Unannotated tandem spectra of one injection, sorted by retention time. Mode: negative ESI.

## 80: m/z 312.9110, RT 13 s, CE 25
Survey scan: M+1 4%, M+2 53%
m/z (Th)	rel. int.
248.9992	5
248.9731	100
114.9350	90
75.0067	8

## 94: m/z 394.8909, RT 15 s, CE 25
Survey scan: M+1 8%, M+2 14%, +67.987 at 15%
m/z (Th)	rel. int.
391.8838	13
301.9364	13
253.0945	14
248.9734	26
190.9277	100
172.0540	13
146.9376	61
116.0464	12

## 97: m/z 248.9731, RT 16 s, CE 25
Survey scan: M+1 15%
m/z (Th)	rel. int.
249.0268	1
249.0158	1
248.9731	100
248.9196	1

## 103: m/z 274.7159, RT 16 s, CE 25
m/z (Th)	rel. int.
274.7159	79
176.8166	78
132.8666	100
97.4797	12

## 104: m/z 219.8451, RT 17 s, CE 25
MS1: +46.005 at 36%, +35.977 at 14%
m/z (Th)	rel. int.
219.8452	100
161.8559	17
160.8413	26
129.8661	41
122.0343	9
121.1037	3
108.0057	2

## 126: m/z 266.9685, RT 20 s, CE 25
m/z (Th)	rel. int.
222.8145	48
164.8360	44
103.9187	100

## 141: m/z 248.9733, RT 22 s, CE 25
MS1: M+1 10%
m/z (Th)	rel. int.
249.0267	1
249.0159	1
248.9731	100
248.9194	1

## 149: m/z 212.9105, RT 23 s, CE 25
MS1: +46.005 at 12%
m/z (Th)	rel. int.
212.9105	100
199.8333	5
129.1701	7
118.9230	99

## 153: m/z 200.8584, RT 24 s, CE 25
m/z (Th)	rel. int.
200.8586	100
99.9244	20

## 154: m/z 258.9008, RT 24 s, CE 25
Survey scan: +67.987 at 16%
m/z (Th)	rel. int.
200.8584	100
99.9244	19

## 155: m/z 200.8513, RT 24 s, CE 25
m/z (Th)	rel. int.
99.9244	100

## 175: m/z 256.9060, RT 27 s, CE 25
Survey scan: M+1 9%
m/z (Th)	rel. int.
213.8192	8
198.8639	100
198.8331	5
116.9269	6
99.9245	11
97.9298	8

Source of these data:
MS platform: Thermo Q Exactive Orbitrap
Study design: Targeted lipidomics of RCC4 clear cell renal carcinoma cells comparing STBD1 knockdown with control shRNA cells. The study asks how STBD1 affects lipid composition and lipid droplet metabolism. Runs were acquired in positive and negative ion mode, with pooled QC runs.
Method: negative ion mode
Run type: pooled QC
Sample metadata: sample source: Renal cancer cells (RCC4) Factor Value[Ion; material: Renal cancer cells (RCC4); chromatography: Reversed phase; ACQUITY UPLC CSH C18 (150 x 2.1mm,1.7um)
Title: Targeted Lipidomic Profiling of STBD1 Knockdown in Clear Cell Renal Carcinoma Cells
